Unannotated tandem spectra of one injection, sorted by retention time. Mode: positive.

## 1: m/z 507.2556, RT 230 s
strong (>30%): 507.256
weak (<5%): 155.070

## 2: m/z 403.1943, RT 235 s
strong (>30%): 155.070
medium (5-30%): 187.096 111.044 89.060 103.076 132.055 156.073 403.199 129.055 83.050 133.086 100.052 219.076 127.075

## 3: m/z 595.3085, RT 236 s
strong (>30%): 595.308
weak (<5%): 539.315

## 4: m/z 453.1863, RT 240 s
strong (>30%): 219.076 155.070 173.081 217.107
medium (5-30%): 261.133 220.079 111.044 237.087 453.186 281.113 175.050 156.074 435.175
weak (<5%): 83.050 325.139

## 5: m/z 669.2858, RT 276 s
strong (>30%): 155.070 219.076 217.107 173.081
medium (5-30%): 389.180 111.044 261.133 433.206 669.282 156.073 220.080 281.113 89.060 237.087 83.050 477.232 129.055 435.175
weak (<5%): 127.075 325.139 263.103 218.110 199.096

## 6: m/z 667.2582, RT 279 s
strong (>30%): 667.258
medium (5-30%): 155.070 219.076 173.081 217.107
weak (<5%): 493.215 225.043 103.076 389.180 519.193 89.061 433.207 111.044 501.185 261.134 133.087 345.158 129.056 494.224 281.117 245.104 477.239 520.206 405.168 431.147 475.210 624.282 263.104 113.060

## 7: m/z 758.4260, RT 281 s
strong (>30%): 155.070 173.081 217.107
medium (5-30%): 89.060 433.207 111.044 261.133 133.086 389.180 156.076 477.230 219.076 103.076 741.391 218.111 137.060 199.100
weak (<5%): 434.218 521.269 305.164 129.056

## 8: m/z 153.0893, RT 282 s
strong (>30%): 111.079 110.072
medium (5-30%): 112.087 124.087 135.079 153.090 113.964
weak (<5%): 134.071 138.066 131.974

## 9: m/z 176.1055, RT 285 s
strong (>30%): 149.023 176.105 135.079 82.053
medium (5-30%): 134.071 95.061 94.053 108.068 161.082 120.056 150.026
weak (<5%): 136.082

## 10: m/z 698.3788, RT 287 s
strong (>30%): 155.070 173.081 217.107 111.044
medium (5-30%): 187.096 433.207 89.060 129.055 261.133 133.086 156.074 161.081 434.210 389.181 227.127 403.195 143.070 461.237 373.185 376.132 83.050 174.084 249.133 681.369 115.076 417.213 101.060 103.076
weak (<5%): 137.060 218.110 199.096 505.267 342.115

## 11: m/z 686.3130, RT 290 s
strong (>30%): 155.070 219.076 217.107 173.081
medium (5-30%): 389.180 669.286 261.133 111.044 433.207 281.113 670.289 435.175 220.080 325.139 156.074 477.233 263.102 237.087 390.184 218.110 129.055 391.147
weak (<5%): 83.050 199.096 107.071

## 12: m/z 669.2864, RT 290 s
strong (>30%): 155.070 219.076 217.107 173.081
medium (5-30%): 389.180 111.044 261.133 669.286 433.206 281.113 220.079 325.139 435.175 156.074 237.087 83.050 218.110 263.102 129.055 477.233
weak (<5%): 390.184 199.096

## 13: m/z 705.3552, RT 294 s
strong (>30%): 155.070 649.306 217.107
medium (5-30%): 173.081 650.309 111.044 605.280 156.073 84.045 389.180
weak (<5%): 83.050 606.283 218.110 433.207 129.055

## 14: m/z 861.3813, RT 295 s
strong (>30%): 155.070 219.076 217.107 149.071 259.107 193.097 365.170 173.081
medium (5-30%): 111.044 433.206 213.102 861.374 323.113 175.087 261.133 156.073 581.270 175.050 107.070 303.133 241.096 129.055 366.173 260.111 281.113 215.118 231.112 435.174 220.080 83.050
weak (<5%): 89.060 391.147 434.210 389.181 429.176 255.133

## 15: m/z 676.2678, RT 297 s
strong (>30%): 352.116 155.070 377.089
medium (5-30%): 353.117 266.079 289.037 111.044 271.026 83.050 179.000 156.073 378.092 173.081 267.053 330.103 189.048 379.091
weak (<5%): 129.055 145.022 354.115 217.107

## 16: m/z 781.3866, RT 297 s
strong (>30%): 155.070 173.081
medium (5-30%): 217.107 111.044 156.074 261.133 89.060 83.050 389.180 433.206 129.055
weak (<5%): 127.075

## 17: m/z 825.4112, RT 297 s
strong (>30%): 155.070 173.081
medium (5-30%): 217.107 111.044 89.060 156.073 261.133 83.050 433.206 129.055 389.180
weak (<5%): 137.060 127.075 133.086 199.096

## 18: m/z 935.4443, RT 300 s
strong (>30%): 935.445
weak (<5%): 155.072

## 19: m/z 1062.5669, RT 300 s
strong (>30%): 155.070 173.081
medium (5-30%): 217.107 89.060 111.044 261.133 133.086 137.060 199.096 156.073 433.206 389.180 83.050 181.086
weak (<5%): 129.055 127.075 109.065

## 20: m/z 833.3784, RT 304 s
strong (>30%): 155.070 833.377 111.044 173.081 217.107
medium (5-30%): 129.055 229.107 433.206 389.180 83.050 156.073 147.065 101.060
weak (<5%): 218.110 175.075 199.096 649.307

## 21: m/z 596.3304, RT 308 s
strong (>30%): 155.070 129.091 173.081 217.107
medium (5-30%): 389.179 111.044 261.133 433.208 103.076 345.190 89.061 149.073 156.076 133.087 561.301 130.096 390.189 219.079 129.056
weak (<5%): 85.066 101.061

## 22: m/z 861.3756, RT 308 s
strong (>30%): 155.070 219.076 149.071 217.107 259.107 365.170 193.097
medium (5-30%): 173.081 111.044 433.206 861.374 241.097 156.074 175.086 303.133 107.071 581.270 231.112 366.174 261.133 281.113 321.144 129.055 83.050 347.160
weak (<5%): 260.111 175.050 213.102 255.134 220.080 89.060 435.175 323.113

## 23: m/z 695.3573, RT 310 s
strong (>30%): 155.070 217.107 649.306 173.081
medium (5-30%): 156.073 111.044 650.310 129.055 83.050 218.110 174.084
weak (<5%): 433.205 261.133 605.279 127.075

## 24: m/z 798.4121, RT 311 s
strong (>30%): 155.070
medium (5-30%): 173.081 217.107 693.332 433.206 111.044 261.133 649.306 156.073 389.180 694.334 137.060
weak (<5%): 477.234 83.050 129.055 89.060 650.307

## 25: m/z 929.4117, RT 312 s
strong (>30%): 155.070 219.076 217.107 173.081
medium (5-30%): 111.044 433.206 156.073 261.133 649.305 389.180 83.050 281.113 220.079
weak (<5%): 325.139 435.174 129.055 218.110 263.102

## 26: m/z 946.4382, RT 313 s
strong (>30%): 155.070 219.076 217.107
medium (5-30%): 173.081 433.206 111.044 649.306 261.133 156.073 929.411 281.113 389.180 435.174 83.050 434.210
weak (<5%): 220.080 930.417 129.055 325.139 218.110 263.103 107.071 650.309

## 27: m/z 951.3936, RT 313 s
strong (>30%): 951.393
weak (<5%): 907.403 155.070 759.359

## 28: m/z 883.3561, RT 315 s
strong (>30%): 883.357
medium (5-30%): 155.070 217.107
weak (<5%): 219.076 173.081 111.044 735.288 433.206 709.328 389.187 605.290 261.137 149.073 405.170 736.306 710.326 717.296 647.255 193.099 103.076

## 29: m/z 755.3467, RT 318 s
strong (>30%): 755.345
medium (5-30%): 155.070 173.081 217.107
weak (<5%): 111.044 433.213 103.077 124.088 89.061 261.137 156.075 149.072 127.076 671.296 83.050 389.184

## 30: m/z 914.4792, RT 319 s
strong (>30%): 155.070 173.081 217.107
medium (5-30%): 111.044 89.060 129.055 261.133 156.073 133.086 433.206 83.050 227.127 389.180 187.096 174.084 137.060 199.097 101.060
weak (<5%): 897.465 345.155

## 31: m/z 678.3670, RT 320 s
strong (>30%): 155.070 633.311 173.081 217.107
medium (5-30%): 111.044 678.368 389.180 129.055 634.315 433.207 101.060 245.138 83.050 156.074 589.285 227.128 345.154 561.253 261.133
weak (<5%): 174.084 183.101 218.110 89.108 103.076

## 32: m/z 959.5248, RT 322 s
strong (>30%): 155.070 173.081 633.311 217.107
medium (5-30%): 123.081 111.044 149.071 634.314 271.143 327.207 129.055 389.180 101.060 89.060 156.073 433.207 83.050 227.127 261.133 259.108 268.263 199.096 174.084 133.086 561.253 345.155
weak (<5%): 183.104 218.113 127.077 245.141

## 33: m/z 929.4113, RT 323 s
strong (>30%): 155.070 219.076 217.107
medium (5-30%): 173.081 433.206 111.044 649.305 261.133 156.073 281.113 325.139 389.180 435.174 83.050 220.079 434.210
weak (<5%): 107.070 218.110 263.102 929.412

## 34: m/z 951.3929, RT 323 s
strong (>30%): 951.393
weak (<5%): 907.404 908.403 155.070 777.352 473.197 759.341

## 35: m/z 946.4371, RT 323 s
strong (>30%): 155.070 219.076 217.107 173.081
medium (5-30%): 433.206 111.044 649.305 261.133 281.113 156.073 929.411 325.139 389.180 435.174 434.209 220.079
weak (<5%): 107.070 484.183 83.050 650.309 218.110 129.055 263.102 930.415 199.096

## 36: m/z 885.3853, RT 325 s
strong (>30%): 155.070 219.076 217.107 173.081
medium (5-30%): 111.044 433.206 389.180 261.133 156.073 325.139 281.113 435.174 605.279 885.385 83.050 220.080 129.055
weak (<5%): 263.102 218.110 127.075 237.087

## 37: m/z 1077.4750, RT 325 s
strong (>30%): 155.070 219.076 217.107 259.107
medium (5-30%): 149.071 173.081 193.097 111.044 365.170 433.206 156.073 213.102 175.087 303.134 261.133 175.050 323.113 83.050 231.112 581.271 241.097 129.055
weak (<5%): 107.071 260.110 649.307 1077.476 389.180 215.118

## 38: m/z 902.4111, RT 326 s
strong (>30%): 155.070 219.076 217.107 173.081
medium (5-30%): 433.207 389.180 111.044 261.133 885.384 325.139 281.113 156.073 605.279 886.386 263.103 435.175 220.080
weak (<5%): 83.050 199.097 218.110 237.087 129.055 434.210

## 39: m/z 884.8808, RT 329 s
strong (>30%): 155.070 452.180 452.681
medium (5-30%): 156.073 867.411 217.107 173.081 111.044 453.182 251.080 218.110 157.075 868.414 273.064 430.167 83.050 174.084 361.116
weak (<5%): 127.075

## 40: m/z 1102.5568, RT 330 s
strong (>30%): 155.070 173.081
medium (5-30%): 217.107 111.044 89.060 261.133 156.073 433.206 389.180 83.050 199.096 137.060 129.055
weak (<5%): 127.075 133.086

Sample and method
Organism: Homo sapiens
Acquired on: Q Exactive
Study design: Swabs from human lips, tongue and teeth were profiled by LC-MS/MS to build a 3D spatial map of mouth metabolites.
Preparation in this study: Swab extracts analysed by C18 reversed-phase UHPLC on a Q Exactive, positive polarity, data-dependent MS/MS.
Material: mouth swab
Method: C18 RP-UHPLC, Q Exactive, positive mode
Data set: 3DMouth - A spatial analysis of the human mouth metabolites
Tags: Human, Swab, Mouth, Teeth
Repository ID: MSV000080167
